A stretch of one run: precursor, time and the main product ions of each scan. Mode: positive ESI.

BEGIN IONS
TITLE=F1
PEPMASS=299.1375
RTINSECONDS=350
93.069 4
95.087 4
107.082 6
109.091 4
119.086 4
119.916 3
133.089 3
134.060 4
162.136 3
170.093 5
181.073 4
181.977 4
196.101 6
206.078 6
211.126 4
212.126 3
220.113 4
221.197 4
224.092 5
225.099 10
225.163 5
226.104 3
227.101 4
239.118 11
240.102 4
240.131 11
241.137 8
251.126 3
254.137 4
257.129 3
257.208 5
269.132 3
277.858 5
279.236 11
284.253 4
299.139 100
END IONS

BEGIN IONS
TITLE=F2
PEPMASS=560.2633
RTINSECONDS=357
216.922 2
221.986 2
242.006 3
253.134 4
261.175 3
275.099 3
299.144 3
337.258 5
338.252 4
415.270 3
500.209 3
504.205 4
506.236 5
507.235 3
516.184 4
518.217 5
519.013 3
521.229 2
522.212 3
524.246 15
525.243 4
525.284 2
526.209 3
526.245 3
536.239 3
540.271 3
541.901 2
542.255 9
543.258 3
554.257 9
554.658 2
555.254 8
557.243 15
557.333 4
558.237 14
560.263 100
END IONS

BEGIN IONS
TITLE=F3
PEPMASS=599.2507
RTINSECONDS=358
84.079 7
120.079 11
128.021 7
148.001 8
194.098 6
208.062 6
211.123 9
239.117 8
243.111 9
253.139 19
269.127 9
279.215 7
285.117 12
297.116 14
298.127 16
299.140 51
303.134 10
313.115 26
337.244 11
446.168 8
462.269 28
463.270 20
480.270 9
498.290 22
499.298 11
520.279 8
527.810 8
536.243 8
538.263 7
554.238 15
555.241 24
556.242 15
581.242 41
582.235 8
596.247 7
599.251 100
END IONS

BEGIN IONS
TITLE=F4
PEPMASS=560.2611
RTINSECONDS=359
129.100 6
130.051 5
148.000 4
201.131 5
228.121 4
254.212 4
273.143 4
283.105 8
300.146 5
316.122 4
333.124 4
337.089 4
372.158 5
395.264 4
395.986 4
397.205 4
431.300 4
493.531 6
500.213 4
506.222 10
510.011 5
510.571 4
511.023 4
518.213 5
519.010 4
539.187 4
540.295 6
542.257 4
552.246 4
554.243 5
555.256 4
557.227 11
557.568 4
557.848 5
558.239 11
560.261 100
END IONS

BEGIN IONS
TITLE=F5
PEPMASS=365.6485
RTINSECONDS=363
120.079 11
146.064 5
193.047 5
194.116 7
206.088 6
208.066 5
209.052 5
227.106 7
234.113 9
235.133 5
236.110 11
241.123 5
245.113 12
248.109 5
257.116 9
257.194 5
262.918 5
264.125 24
266.122 9
267.134 5
271.073 5
273.101 5
275.126 21
287.125 21
305.139 100
306.128 6
306.164 9
311.821 5
346.266 5
354.684 6
363.874 5
END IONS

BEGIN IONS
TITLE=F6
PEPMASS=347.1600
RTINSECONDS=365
136.076 11
152.983 6
158.092 9
160.007 5
162.052 7
171.047 5
172.079 5
188.069 34
197.129 5
200.104 13
205.039 5
212.088 7
214.084 11
227.120 15
228.098 8
232.914 5
235.118 6
241.133 5
242.081 6
255.117 25
256.096 100
257.100 17
261.117 5
268.083 7
268.157 5
277.962 6
284.090 45
299.133 5
302.144 12
313.116 5
330.094 6
330.130 86
331.139 18
334.108 8
345.182 36
347.162 66
END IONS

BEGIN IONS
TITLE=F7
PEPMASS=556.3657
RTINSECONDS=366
107.092 14
108.087 13
114.056 13
122.026 18
126.021 14
137.137 17
159.113 12
184.101 13
230.015 13
241.117 14
287.134 18
348.142 14
363.300 38
379.291 21
397.309 25
409.368 12
417.342 13
419.242 14
500.228 18
502.248 22
502.336 21
503.327 13
518.315 19
519.256 13
519.432 13
520.326 16
535.349 14
536.333 48
538.339 20
539.360 14
543.250 13
554.080 13
554.183 19
554.245 100
554.351 39
556.362 76
END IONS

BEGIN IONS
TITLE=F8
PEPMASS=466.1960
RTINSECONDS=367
93.077 8
123.111 8
136.059 9
164.086 8
175.087 10
185.023 8
189.128 9
228.894 8
241.124 8
247.084 12
251.178 10
256.119 7
284.097 7
285.125 9
287.139 10
299.132 11
305.127 9
317.148 8
322.263 7
334.877 10
341.818 9
343.102 10
363.055 7
389.163 8
390.123 7
406.176 16
407.178 14
408.176 7
413.306 11
415.840 9
448.415 7
456.878 7
457.135 9
464.177 11
464.281 25
466.196 100
END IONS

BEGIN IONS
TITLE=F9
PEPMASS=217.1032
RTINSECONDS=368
80.945 7
116.985 12
126.124 5
131.002 6
133.095 5
138.943 9
146.957 5
157.026 5
173.065 7
173.982 6
174.985 4
192.950 7
193.986 5
199.090 7
199.151 8
210.981 5
217.105 100
END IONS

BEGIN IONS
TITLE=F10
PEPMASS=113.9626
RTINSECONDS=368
86.072 8
99.020 11
100.943 11
108.961 14
113.964 100
END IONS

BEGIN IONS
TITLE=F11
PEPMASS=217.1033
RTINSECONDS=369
98.976 15
135.075 7
146.960 8
173.986 11
174.967 22
175.955 12
176.143 8
185.095 10
192.970 8
194.970 13
199.039 6
202.147 10
213.007 11
217.103 100
END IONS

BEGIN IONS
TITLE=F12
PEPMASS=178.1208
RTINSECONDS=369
91.052 7
98.968 7
127.108 6
138.059 9
158.998 11
161.062 9
166.032 12
176.071 12
178.121 100
END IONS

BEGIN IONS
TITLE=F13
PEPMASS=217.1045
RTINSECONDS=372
83.082 3
133.928 12
133.960 5
134.992 4
147.093 5
148.006 9
157.006 8
158.003 3
166.963 9
169.945 6
176.026 5
176.939 7
177.007 6
191.041 7
192.996 10
199.047 7
209.126 7
215.164 6
217.105 100
END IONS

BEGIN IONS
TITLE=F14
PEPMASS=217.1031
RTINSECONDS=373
86.028 5
105.068 7
116.986 10
119.083 7
133.928 6
145.956 5
150.897 8
150.966 7
154.890 6
154.972 8
161.099 6
167.038 5
174.989 4
176.990 9
177.012 6
181.023 9
181.120 8
187.060 9
191.971 6
192.968 7
193.001 5
200.051 6
209.080 7
217.104 100
END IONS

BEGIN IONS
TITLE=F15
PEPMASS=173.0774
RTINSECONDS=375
112.985 5
115.951 3
116.969 5
119.015 9
131.115 5
131.926 3
149.001 5
149.941 7
150.015 13
156.958 4
158.947 4
167.013 6
173.077 100
END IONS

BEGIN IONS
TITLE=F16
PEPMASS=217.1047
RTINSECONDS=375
107.033 6
107.090 8
135.103 10
141.005 8
173.985 8
174.959 6
177.077 8
192.973 14
204.053 8
206.076 3
212.993 6
217.104 100
END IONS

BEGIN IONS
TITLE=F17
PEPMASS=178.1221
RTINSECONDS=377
74.932 6
76.032 9
97.990 6
98.973 11
113.963 10
119.047 9
150.054 10
155.973 7
161.065 7
164.042 8
166.062 9
168.010 8
178.120 100
END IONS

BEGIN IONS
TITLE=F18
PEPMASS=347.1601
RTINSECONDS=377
82.075 9
121.066 9
122.057 7
138.056 12
155.080 8
166.048 16
173.068 8
178.949 8
196.111 10
211.195 8
212.093 16
213.009 8
214.084 24
226.086 9
227.113 8
228.099 10
228.130 10
240.085 7
242.067 9
245.782 10
254.080 7
255.113 11
256.095 100
257.105 23
284.020 12
284.094 41
286.023 8
286.132 13
299.132 17
300.131 8
303.003 9
330.135 87
331.133 20
339.139 8
345.177 12
347.162 84
END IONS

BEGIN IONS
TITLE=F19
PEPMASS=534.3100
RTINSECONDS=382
85.064 6
101.066 6
119.080 7
133.097 8
173.092 6
173.133 7
187.136 9
199.148 8
211.148 8
229.074 6
237.170 9
254.199 8
319.237 9
337.256 8
367.154 6
377.242 9
377.281 7
392.696 8
395.252 7
402.170 6
413.264 8
463.204 11
463.257 100
464.260 24
465.261 10
481.208 7
481.258 37
481.820 7
499.280 14
500.213 7
516.312 14
517.308 19
518.282 11
522.741 7
526.508 7
534.308 26
END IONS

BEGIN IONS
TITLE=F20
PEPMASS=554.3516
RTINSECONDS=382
163.146 8
199.163 7
213.166 11
236.107 13
267.244 8
294.245 9
377.249 7
379.298 14
393.208 11
397.303 11
399.331 8
411.219 11
413.267 11
453.743 7
473.321 11
483.313 9
495.742 8
500.216 7
500.306 7
501.205 25
502.203 8
516.594 9
518.334 16
519.212 47
520.232 7
520.334 8
536.334 30
537.217 55
537.349 9
538.221 13
539.222 10
539.260 14
539.286 11
540.260 8
552.310 11
554.350 100
END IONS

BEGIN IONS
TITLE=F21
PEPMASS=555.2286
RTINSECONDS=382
122.025 3
135.117 2
144.103 3
161.134 3
184.069 3
189.163 2
251.175 3
269.194 2
343.264 6
361.288 2
393.204 2
395.256 2
396.263 2
398.315 2
411.220 5
413.268 6
447.244 3
457.318 2
457.357 2
485.227 3
500.318 3
501.199 6
502.196 3
518.330 4
519.211 4
520.341 2
536.333 4
537.220 15
537.349 4
538.215 3
539.265 10
540.273 3
541.275 2
553.209 4
553.294 13
555.228 100
END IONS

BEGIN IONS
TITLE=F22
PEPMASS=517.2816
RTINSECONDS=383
119.086 5
121.099 4
145.101 6
157.100 7
159.118 6
161.131 4
174.139 3
185.129 4
187.108 5
187.146 3
189.127 4
199.142 3
208.062 5
209.133 5
213.165 7
227.144 3
239.178 3
255.187 3
299.142 4
301.124 5
337.250 15
338.256 4
356.261 4
457.210 3
462.264 6
463.252 100
464.191 4
464.258 15
465.254 7
466.257 3
480.271 4
481.264 66
482.269 17
483.255 7
500.273 4
502.261 4
END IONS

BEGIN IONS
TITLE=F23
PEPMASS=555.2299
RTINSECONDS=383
85.027 14
122.026 13
130.047 18
130.083 6
141.015 5
157.049 6
161.117 5
213.036 5
213.157 6
334.217 4
343.255 7
363.322 5
379.301 7
380.119 5
393.207 5
408.230 7
414.270 6
414.492 5
444.379 5
479.546 5
486.681 5
501.190 5
503.177 5
518.325 6
519.204 15
519.309 5
520.222 6
521.267 4
537.221 16
537.483 6
538.234 6
539.269 11
539.338 6
552.328 7
553.292 19
555.229 100
END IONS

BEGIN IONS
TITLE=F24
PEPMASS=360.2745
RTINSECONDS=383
85.028 17
95.050 5
119.047 5
120.071 7
143.107 5
144.099 5
145.046 7
164.155 6
168.859 5
181.155 8
189.085 6
207.133 7
211.104 7
218.846 5
233.001 6
239.033 8
254.153 7
255.130 7
262.951 5
275.213 8
282.123 7
294.059 8
296.034 5
299.145 6
301.019 7
313.132 5
314.104 6
314.920 5
319.128 7
321.100 6
327.206 5
340.671 6
341.249 20
343.266 8
358.202 5
360.276 100
END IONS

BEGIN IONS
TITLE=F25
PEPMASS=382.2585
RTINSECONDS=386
80.944 3
85.030 3
91.053 3
111.073 3
119.083 3
135.123 3
137.132 3
144.098 6
145.063 2
161.136 5
179.149 5
232.026 4
232.117 59
232.176 3
233.121 7
240.123 4
244.214 4
246.163 5
251.087 3
287.980 3
293.052 2
294.991 3
303.214 3
306.197 4
310.928 2
316.116 3
317.899 4
336.979 3
342.197 3
344.157 3
350.115 3
361.654 2
366.071 2
371.654 3
380.219 3
382.260 100
END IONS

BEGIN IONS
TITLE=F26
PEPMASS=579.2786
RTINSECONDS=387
502.230 19
503.223 8
518.207 4
520.238 24
521.237 7
522.233 3
538.248 100
539.255 30
540.249 6
554.241 3
556.260 80
557.264 28
558.265 4
END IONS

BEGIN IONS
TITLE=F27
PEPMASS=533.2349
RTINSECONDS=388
88.040 3
95.085 4
119.078 2
120.062 2
129.105 2
130.048 58
131.055 3
149.130 3
162.018 8
163.147 3
171.117 3
189.165 3
218.044 3
221.134 2
274.059 2
281.161 3
285.178 2
308.193 2
315.144 4
370.203 2
384.162 2
399.322 3
402.155 2
417.331 3
457.443 3
474.227 2
491.221 2
497.300 2
502.226 6
516.312 2
518.226 2
520.242 4
530.078 2
530.293 4
531.300 4
533.235 100
END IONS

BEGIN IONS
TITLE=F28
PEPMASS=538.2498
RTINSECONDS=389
130.049 2
158.100 2
227.173 2
236.960 2
244.108 2
249.164 2
309.128 2
329.147 2
342.918 2
368.436 2
397.316 3
410.982 2
411.220 2
415.327 2
448.184 2
496.160 2
498.493 2
500.242 2
502.230 21
503.193 2
503.241 2
504.346 3
507.494 4
507.998 3
520.240 22
521.242 10
522.288 4
522.340 2
535.163 2
535.236 2
535.276 3
536.233 5
536.343 12
538.253 100
END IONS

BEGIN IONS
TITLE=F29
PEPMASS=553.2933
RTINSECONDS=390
85.027 9
119.086 5
132.990 4
135.114 6
137.075 4
159.120 7
164.038 4
165.042 4
185.064 3
185.125 4
198.148 4
201.160 10
220.012 3
230.173 4
271.184 5
331.192 6
363.654 4
392.267 5
395.281 4
401.112 4
415.306 5
448.204 4
455.304 4
476.331 5
518.197 4
520.204 4
526.993 10
531.472 7
534.200 5
534.312 4
536.339 4
538.366 5
539.505 8
540.511 5
551.239 4
553.294 100
END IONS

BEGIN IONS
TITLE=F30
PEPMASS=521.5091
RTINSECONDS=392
86.098 25
123.080 34
145.091 23
148.003 51
171.047 17
173.135 21
201.159 19
211.095 27
215.180 19
226.112 21
252.885 20
262.049 18
289.079 20
359.224 20
365.035 21
366.902 21
368.106 18
375.058 17
416.003 17
421.837 20
422.001 21
437.962 32
464.985 21
465.268 41
484.248 35
486.260 88
489.285 20
498.485 33
498.522 40
500.769 18
502.257 33
504.278 23
507.501 100
509.992 32
516.073 26
516.864 21
END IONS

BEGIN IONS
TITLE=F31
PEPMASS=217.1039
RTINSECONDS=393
122.105 6
123.028 10
127.113 6
133.924 6
134.891 4
135.929 5
151.974 6
152.117 8
158.009 7
161.115 5
163.108 5
165.053 5
175.073 7
186.102 8
192.955 7
194.111 10
194.979 16
213.921 6
217.103 100
END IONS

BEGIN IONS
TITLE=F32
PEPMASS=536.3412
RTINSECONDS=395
85.023 12
99.979 19
122.015 12
128.981 12
145.099 18
147.114 17
192.094 15
211.143 20
251.182 12
254.199 17
267.176 18
268.186 14
269.192 24
352.404 13
370.456 12
379.293 29
399.325 42
400.333 26
417.332 22
420.343 13
500.315 38
502.230 69
503.220 14
503.249 19
504.674 13
514.243 13
518.325 96
519.343 23
520.236 31
520.332 14
521.242 14
533.237 13
533.324 19
533.706 12
534.308 13
536.337 100
END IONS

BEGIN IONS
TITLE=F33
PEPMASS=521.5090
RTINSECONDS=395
80.946 10
135.112 11
141.082 14
148.003 100
157.104 12
159.024 13
190.974 12
200.018 11
203.972 13
229.930 13
241.195 11
313.869 14
342.922 11
349.153 11
371.168 10
379.268 22
380.257 12
397.277 48
398.284 18
424.795 12
442.305 11
449.022 12
465.275 12
466.285 23
468.270 11
484.253 11
485.290 15
486.265 92
498.478 14
498.512 13
498.992 19
502.306 14
503.311 17
504.275 24
507.492 56
519.321 13
END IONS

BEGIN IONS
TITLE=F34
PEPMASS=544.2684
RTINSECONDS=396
93.970 7
198.152 6
211.146 5
213.104 10
227.175 5
247.933 5
271.104 5
300.924 7
310.249 7
317.147 6
327.133 5
345.139 21
378.116 7
395.483 13
404.496 5
432.974 5
460.140 6
480.929 8
498.496 41
498.673 6
499.000 5
499.246 6
507.502 39
508.358 6
508.501 5
509.881 5
509.990 9
510.508 16
514.728 6
516.496 5
516.522 6
524.242 6
530.526 5
540.752 6
541.270 8
544.265 100
END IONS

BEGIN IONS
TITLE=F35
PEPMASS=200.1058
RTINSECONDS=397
80.948 2
98.973 6
99.044 3
99.977 2
106.065 5
108.044 2
109.053 5
110.054 3
115.977 3
116.971 2
116.984 3
125.003 3
125.021 2
128.046 2
140.003 4
140.995 2
145.057 2
153.064 3
153.956 2
158.000 2
158.993 3
159.008 2
165.066 3
175.987 3
176.020 2
176.982 3
177.011 5
177.978 4
182.965 2
184.074 2
185.079 3
195.020 5
200.106 100
END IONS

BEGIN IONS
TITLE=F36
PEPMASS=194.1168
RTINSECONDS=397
133.104 7
135.048 13
137.907 7
154.038 8
163.013 6
170.057 8
170.974 10
188.964 13
194.118 100
END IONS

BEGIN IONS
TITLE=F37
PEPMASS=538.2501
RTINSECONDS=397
192.104 7
204.971 6
236.088 6
250.960 6
254.194 7
264.188 8
266.032 8
269.216 7
301.266 8
352.089 7
353.134 9
363.305 7
365.155 6
385.271 6
395.988 6
397.311 7
399.311 11
401.324 12
416.742 8
437.301 8
444.400 6
474.139 9
483.349 6
498.498 23
498.999 9
502.222 19
504.245 12
504.350 15
507.496 24
509.997 6
510.235 7
518.060 6
520.236 22
522.364 9
536.342 9
538.250 100
END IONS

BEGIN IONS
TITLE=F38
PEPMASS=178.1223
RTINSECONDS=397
77.035 9
98.975 8
115.999 14
116.991 11
119.046 23
119.088 11
120.051 14
131.017 14
136.931 21
137.013 14
143.970 13
147.933 10
152.076 10
153.933 9
155.974 12
161.057 11
172.976 13
178.124 100
END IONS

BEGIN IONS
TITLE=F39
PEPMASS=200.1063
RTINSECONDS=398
98.972 12
107.073 7
108.041 7
109.051 15
116.986 11
120.051 4
126.968 5
131.993 4
138.095 4
139.992 5
140.953 5
142.074 3
143.085 5
144.925 6
152.948 5
159.007 4
159.949 5
163.142 4
165.123 4
177.003 18
178.013 2
182.093 4
195.006 6
195.026 5
195.965 7
200.107 100
END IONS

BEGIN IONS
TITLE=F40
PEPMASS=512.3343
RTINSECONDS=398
93.070 5
104.108 16
107.043 5
111.014 4
119.058 6
124.999 10
166.059 8
176.028 6
184.073 69
185.078 16
193.002 4
210.087 4
233.027 5
241.891 5
244.217 5
254.202 6
259.124 5
276.098 4
282.176 5
301.119 4
318.825 5
331.979 6
367.026 5
396.296 8
407.081 5
432.102 4
445.084 6
474.491 5
479.291 6
486.803 5
493.060 4
497.128 5
503.792 4
507.236 4
510.217 6
512.336 100
END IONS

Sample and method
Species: Mus musculus
Mass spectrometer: maXis
Project: CalTech murine model autism study
Accession: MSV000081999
